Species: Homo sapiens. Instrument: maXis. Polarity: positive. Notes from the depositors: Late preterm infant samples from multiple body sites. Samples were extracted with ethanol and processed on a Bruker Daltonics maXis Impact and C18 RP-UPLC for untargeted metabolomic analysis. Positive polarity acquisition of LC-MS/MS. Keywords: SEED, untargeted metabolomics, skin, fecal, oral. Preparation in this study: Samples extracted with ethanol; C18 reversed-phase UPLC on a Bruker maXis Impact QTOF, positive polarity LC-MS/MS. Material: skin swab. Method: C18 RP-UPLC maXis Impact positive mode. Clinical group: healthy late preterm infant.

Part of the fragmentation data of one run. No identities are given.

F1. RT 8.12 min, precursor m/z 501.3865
- vs [over 70%]: 501.387
- w [up to 10%]: 498.358 / 499.376

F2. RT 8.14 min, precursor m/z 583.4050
- vs [over 70%]: 583.403
- w [up to 10%]: 89.062 / 267.163 / 317.176 / 337.113 / 483.378 / 558.024 / 567.459 / 580.390 / 580.877 / 581.404

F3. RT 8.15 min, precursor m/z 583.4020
- vs [over 70%]: 583.404
- w [up to 10%]: 89.060 / 133.091 / 267.166 / 483.378 / 580.391 / 581.401

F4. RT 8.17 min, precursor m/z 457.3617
- vs [over 70%]: 457.360
- m [10 to 30%]: 455.360
- w [up to 10%]: 95.090 / 119.090 / 121.106 / 133.103 / 149.065 / 175.152 / 215.148 / 283.208 / 403.346 / 421.353 / 422.358 / 437.351 / 438.353 / 439.365 / 440.365 / 442.347

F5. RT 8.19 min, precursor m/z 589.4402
- vs [over 70%]: 589.440
- m [10 to 30%]: 587.409
- w [up to 10%]: 215.134 / 317.170 / 411.376 / 558.025 / 586.351 / 586.447

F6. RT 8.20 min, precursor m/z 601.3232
- vs [over 70%]: 601.323
- s [30 to 70%]: 315.104
- m [10 to 30%]: 179.073 / 259.041 / 499.253 / 527.249 / 545.259
- w [up to 10%]: 177.034 / 316.109 / 365.148 / 443.191 / 471.184 / 472.188 / 500.256 / 501.267 / 528.254 / 546.263 / 599.426

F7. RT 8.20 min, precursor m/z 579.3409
- vs [over 70%]: 263.002
- s [30 to 70%]: 180.995 / 235.006
- m [10 to 30%]: 244.991 / 319.065
- w [up to 10%]: 152.999 / 162.983 / 199.005 / 216.996 / 219.012 / 237.057 / 264.004 / 281.012 / 293.121 / 375.128 / 393.140 / 449.203 / 576.432

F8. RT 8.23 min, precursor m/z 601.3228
- vs [over 70%]: 601.322
- s [30 to 70%]: 315.104
- m [10 to 30%]: 179.073 / 259.041 / 499.254 / 527.248 / 545.260
- w [up to 10%]: 177.034 / 316.107 / 371.132 / 427.193 / 443.191 / 471.185 / 472.189 / 500.254 / 501.269 / 528.252 / 546.262

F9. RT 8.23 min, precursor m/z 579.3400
- vs [over 70%]: 263.001
- s [30 to 70%]: 180.995 / 235.006
- m [10 to 30%]: 244.991 / 319.065
- w [up to 10%]: 153.000 / 162.983 / 199.005 / 216.996 / 219.010 / 237.057 / 264.004 / 281.014 / 291.071 / 293.122 / 375.129 / 393.138 / 449.203

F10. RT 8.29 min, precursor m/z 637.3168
- vs [over 70%]: 581.254
- s [30 to 70%]: 337.031 / 393.095 / 525.188 / 582.256 / 637.316
- m [10 to 30%]: 325.205 / 337.113 / 526.192
- w [up to 10%]: 147.121 / 215.133 / 239.052 / 338.117 / 355.049 / 394.094 / 469.126 / 583.258 / 635.436

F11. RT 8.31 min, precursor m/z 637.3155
- vs [over 70%]: 581.253
- s [30 to 70%]: 325.208 / 337.112 / 393.095 / 525.194 / 582.254 / 637.321
- m [10 to 30%]: 337.031
- w [up to 10%]: 133.088 / 147.119 / 283.270 / 326.207 / 394.094 / 469.124 / 526.196 / 634.433 / 634.468 / 635.416

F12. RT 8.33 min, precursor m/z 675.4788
- vs [over 70%]: 365.144
- s [30 to 70%]: 337.113 / 675.478
- m [10 to 30%]: 366.146
- w [up to 10%]: 338.117 / 581.251 / 672.444 / 673.489

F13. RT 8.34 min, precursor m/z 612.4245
- vs [over 70%]: 612.424
- w [up to 10%]: 179.072 / 180.993 / 283.270 / 284.272 / 315.109 / 317.180 / 337.110 / 338.117 / 447.302 / 609.340 / 609.418 / 610.346

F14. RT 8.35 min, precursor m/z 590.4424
- vs [over 70%]: 587.425
- s [30 to 70%]: 588.427
- w [up to 10%]: 87.049 / 117.095 / 175.137 / 379.221

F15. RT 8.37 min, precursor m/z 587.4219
- vs [over 70%]: 587.422
- m [10 to 30%]: 585.443
- w [up to 10%]: 87.046 / 245.107 / 583.889 / 584.421 / 585.398

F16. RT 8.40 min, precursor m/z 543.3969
- vs [over 70%]: 543.398
- m [10 to 30%]: 541.417
- w [up to 10%]: 251.063 / 337.109 / 541.364

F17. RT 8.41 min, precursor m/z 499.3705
- vs [over 70%]: 499.370
- m [10 to 30%]: 497.389
- w [up to 10%]: 149.065 / 441.218 / 496.586 / 497.300 / 497.329

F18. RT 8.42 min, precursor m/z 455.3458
- vs [over 70%]: 455.343
- m [10 to 30%]: 149.064 / 437.351 / 453.341
- w [up to 10%]: 149.140 / 435.335 / 452.332 / 452.527

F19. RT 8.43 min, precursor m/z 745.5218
- vs [over 70%]: 745.519
- w [up to 10%]: 133.086 / 337.118 / 742.493 / 743.491

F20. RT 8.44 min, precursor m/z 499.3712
- vs [over 70%]: 499.370
- m [10 to 30%]: 497.287 / 497.345 / 497.387

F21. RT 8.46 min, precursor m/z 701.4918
- vs [over 70%]: 701.492
- w [up to 10%]: 89.063 / 309.294 / 337.110 / 365.143 / 699.497

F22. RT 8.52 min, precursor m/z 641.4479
- vs [over 70%]: 641.443
- m [10 to 30%]: 325.206 / 337.108
- w [up to 10%]: 117.094 / 305.166 / 338.114 / 576.292 / 638.417 / 639.387 / 639.439

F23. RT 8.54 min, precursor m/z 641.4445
- vs [over 70%]: 641.447
- w [up to 10%]: 283.272 / 305.163 / 325.204 / 326.207 / 337.112 / 338.119 / 389.254 / 638.423 / 638.948 / 639.447

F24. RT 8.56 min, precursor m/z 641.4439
- vs [over 70%]: 641.445
- w [up to 10%]: 133.088 / 157.126 / 233.183 / 305.166 / 325.206 / 326.211 / 337.111 / 338.115 / 365.142 / 447.298 / 638.429 / 639.438

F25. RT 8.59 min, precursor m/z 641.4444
- vs [over 70%]: 641.444
- w [up to 10%]: 117.095 / 175.138 / 305.174 / 325.205 / 337.112 / 338.107 / 389.258 / 447.294 / 621.429 / 639.387 / 639.425

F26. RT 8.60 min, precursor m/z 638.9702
- vs [over 70%]: 325.204
- s [30 to 70%]: 337.106
- m [10 to 30%]: 157.110 / 326.209 / 338.114 / 447.305 / 563.378 / 637.405

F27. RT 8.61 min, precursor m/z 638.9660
- vs [over 70%]: 325.203 / 337.109
- s [30 to 70%]: 637.433
- m [10 to 30%]: 117.091 / 305.161 / 326.207 / 389.258 / 635.420

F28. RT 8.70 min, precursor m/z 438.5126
- vs [over 70%]: 438.510
- w [up to 10%]: 175.149

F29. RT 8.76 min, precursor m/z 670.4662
- vs [over 70%]: 670.465
- w [up to 10%]: 117.092 / 175.140 / 186.129 / 337.107 / 365.147 / 389.255 / 447.300 / 667.412 / 667.465 / 667.520 / 668.429 / 668.500

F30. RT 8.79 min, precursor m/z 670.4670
- vs [over 70%]: 670.465
- w [up to 10%]: 117.092 / 157.108 / 175.137 / 233.179 / 325.204 / 337.107 / 365.142 / 389.255 / 390.259 / 447.304 / 563.395 / 621.424 / 667.426 / 667.961 / 668.535

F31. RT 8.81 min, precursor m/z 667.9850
- vs [over 70%]: 117.096 / 365.146 / 447.304 / 664.473
- s [30 to 70%]: 175.137 / 325.209 / 331.213 / 371.250 / 389.255 / 407.205 / 505.357 / 563.385 / 621.433 / 665.422 / 665.496

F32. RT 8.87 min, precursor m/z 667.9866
- vs [over 70%]: 365.144
- s [30 to 70%]: 115.077 / 325.201 / 389.261 / 664.471 / 665.472
- m [10 to 30%]: 337.117 / 366.154 / 447.303 / 563.388

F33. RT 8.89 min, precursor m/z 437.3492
- vs [over 70%]: 437.349
- w [up to 10%]: 95.084 / 119.090 / 121.106 / 123.117 / 135.120 / 147.123 / 149.095 / 161.133 / 173.133 / 177.168 / 191.185 / 235.176 / 287.241 / 303.229 / 419.340 / 420.348 / 423.370

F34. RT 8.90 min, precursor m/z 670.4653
- vs [over 70%]: 670.464
- w [up to 10%]: 115.078 / 337.105 / 365.138 / 667.090 / 667.416 / 667.518 / 668.455

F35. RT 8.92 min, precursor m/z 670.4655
- vs [over 70%]: 670.465
- w [up to 10%]: 115.079 / 325.211 / 667.416 / 667.512 / 668.424

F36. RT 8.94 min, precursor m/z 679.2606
- vs [over 70%]: 365.142
- s [30 to 70%]: 337.110
- m [10 to 30%]: 366.145
- w [up to 10%]: 338.114

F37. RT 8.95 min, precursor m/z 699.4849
- vs [over 70%]: 699.486
- w [up to 10%]: 117.096 / 186.128 / 337.108 / 389.255 / 679.468 / 697.468 / 697.965

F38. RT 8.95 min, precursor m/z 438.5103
- vs [over 70%]: 438.510
- w [up to 10%]: 95.087 / 123.123 / 191.184 / 233.190 / 235.173 / 287.247 / 419.348 / 423.366

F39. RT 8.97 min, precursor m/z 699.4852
- vs [over 70%]: 699.485
- w [up to 10%]: 175.134 / 186.128 / 313.208 / 337.111 / 338.112 / 389.260 / 447.304 / 448.302 / 505.344 / 563.361 / 563.392 / 679.465 / 697.460

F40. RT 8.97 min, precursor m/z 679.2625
- vs [over 70%]: 365.143
- s [30 to 70%]: 337.111
- m [10 to 30%]: 366.146
- w [up to 10%]: 108.089 / 117.094 / 157.126 / 175.137 / 338.112

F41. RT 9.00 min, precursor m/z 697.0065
- vs [over 70%]: 175.137 / 313.204 / 337.110 / 447.298 / 505.339 / 563.387
- s [30 to 70%]: 117.091 / 215.170 / 389.260 / 448.306 / 564.372 / 621.420 / 679.466

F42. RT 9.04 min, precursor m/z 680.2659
- vs [over 70%]: 365.142
- s [30 to 70%]: 337.111
- m [10 to 30%]: 366.146
- w [up to 10%]: 108.088 / 115.079 / 117.093 / 157.121 / 175.137 / 338.113 / 367.149

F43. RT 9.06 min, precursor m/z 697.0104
- vs [over 70%]: 384.332
- s [30 to 70%]: 401.360
- m [10 to 30%]: 355.311 / 385.331 / 665.608
- w [up to 10%]: 115.082 / 233.179 / 331.212 / 337.107 / 349.192 / 447.298 / 505.340 / 506.344 / 695.469

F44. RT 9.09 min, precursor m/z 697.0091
- vs [over 70%]: 384.332
- s [30 to 70%]: 401.358 / 665.607
- m [10 to 30%]: 115.079 / 337.107 / 355.279 / 355.309 / 389.256 / 505.345 / 693.482
- w [up to 10%]: 385.336

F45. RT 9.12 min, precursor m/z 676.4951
- vs [over 70%]: 365.141
- s [30 to 70%]: 337.111
- m [10 to 30%]: 366.146
- w [up to 10%]: 338.112 / 381.387 / 673.497

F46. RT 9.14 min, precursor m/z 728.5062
- vs [over 70%]: 728.507
- w [up to 10%]: 313.206 / 337.106 / 365.141 / 389.253 / 447.295 / 679.472 / 724.965

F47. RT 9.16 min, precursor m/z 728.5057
- vs [over 70%]: 728.506
- w [up to 10%]: 117.095 / 157.109 / 175.139 / 186.126 / 244.169 / 337.111 / 389.253 / 447.298 / 505.343 / 563.387 / 679.479 / 725.492 / 726.501

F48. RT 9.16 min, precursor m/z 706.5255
- vs [over 70%]: 365.142
- m [10 to 30%]: 99.082 / 117.093 / 175.137 / 366.148 / 703.543
- w [up to 10%]: 87.046 / 108.085 / 115.080 / 137.111 / 157.126 / 166.130 / 233.181 / 337.107 / 425.317 / 703.457 / 703.642 / 704.539

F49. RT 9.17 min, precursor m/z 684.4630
- vs [over 70%]: 684.460
- m [10 to 30%]: 365.142 / 366.144 / 367.147 / 381.387 / 645.636 / 646.642
- w [up to 10%]: 115.082 / 337.108 / 338.119 / 339.112 / 364.363 / 382.394 / 505.343 / 619.409 / 661.456 / 681.450

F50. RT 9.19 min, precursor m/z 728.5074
- vs [over 70%]: 728.506
- w [up to 10%]: 117.095 / 157.107 / 175.138 / 186.130 / 233.179 / 313.204 / 389.259 / 447.299 / 505.341 / 563.382 / 621.429 / 622.431 / 679.462

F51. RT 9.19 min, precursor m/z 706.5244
- vs [over 70%]: 365.142
- s [30 to 70%]: 117.093
- m [10 to 30%]: 87.046 / 108.089 / 115.077 / 137.109 / 157.125 / 175.137 / 233.180 / 366.143
- w [up to 10%]: 99.079 / 176.140 / 309.230 / 367.149 / 367.283 / 385.337 / 425.319 / 703.539

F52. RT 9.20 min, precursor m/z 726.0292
- vs [over 70%]: 389.259 / 447.299 / 563.386 / 621.431
- s [30 to 70%]: 117.094 / 157.107 / 175.135 / 233.179 / 244.173 / 313.209 / 331.214 / 337.107 / 503.336 / 505.340 / 622.431 / 679.469 / 723.398 / 723.596

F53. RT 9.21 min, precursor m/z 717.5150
- vs [over 70%]: 117.093 / 389.257 / 447.302 / 505.342
- s [30 to 70%]: 157.107 / 175.136 / 233.179 / 331.213 / 506.347 / 563.382 / 621.426 / 679.469
- m [10 to 30%]: 115.079 / 186.127 / 313.204 / 371.244 / 390.258 / 622.434

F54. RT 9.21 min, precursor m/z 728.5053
- vs [over 70%]: 728.507
- w [up to 10%]: 115.079 / 117.093 / 157.107 / 175.137 / 233.182 / 331.212 / 337.111 / 389.258 / 447.294 / 505.338 / 563.383 / 621.433 / 679.472 / 725.500 / 725.831

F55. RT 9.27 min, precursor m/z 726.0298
- vs [over 70%]: 337.109 / 563.387
- s [30 to 70%]: 117.096 / 175.139 / 186.128 / 389.255 / 505.341 / 561.374 / 621.426 / 723.396

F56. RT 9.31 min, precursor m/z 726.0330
- vs [over 70%]: 117.094 / 337.110 / 723.363 / 723.411 / 724.408
- s [30 to 70%]: 157.126 / 505.337 / 563.384 / 621.436 / 723.607

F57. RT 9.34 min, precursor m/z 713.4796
- vs [over 70%]: 713.482
- w [up to 10%]: 99.083 / 115.077 / 233.178 / 337.110 / 338.113 / 369.227 / 387.245 / 445.281 / 447.296 / 505.346 / 561.367 / 711.440

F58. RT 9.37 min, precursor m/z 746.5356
- vs [over 70%]: 117.094 / 389.257 / 447.301 / 505.342 / 563.385
- s [30 to 70%]: 157.108 / 175.136 / 233.179 / 331.212 / 621.425 / 679.469 / 737.511
- m [10 to 30%]: 99.083 / 186.127 / 313.201 / 390.261 / 448.304 / 680.473

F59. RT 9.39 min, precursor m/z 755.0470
- vs [over 70%]: 447.302 / 505.340
- s [30 to 70%]: 99.082 / 117.091 / 157.106 / 157.128 / 175.139 / 186.126 / 389.259 / 563.379 / 621.422 / 679.461 / 737.507
- m [10 to 30%]: 273.189 / 331.206 / 371.243 / 448.295

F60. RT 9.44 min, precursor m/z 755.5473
- vs [over 70%]: 447.299
- s [30 to 70%]: 115.077 / 117.092 / 157.108 / 186.131 / 337.106 / 389.256 / 505.344 / 563.388 / 679.471 / 737.508
- m [10 to 30%]: 99.081 / 175.134 / 331.210 / 387.243 / 619.413 / 621.421 / 735.494
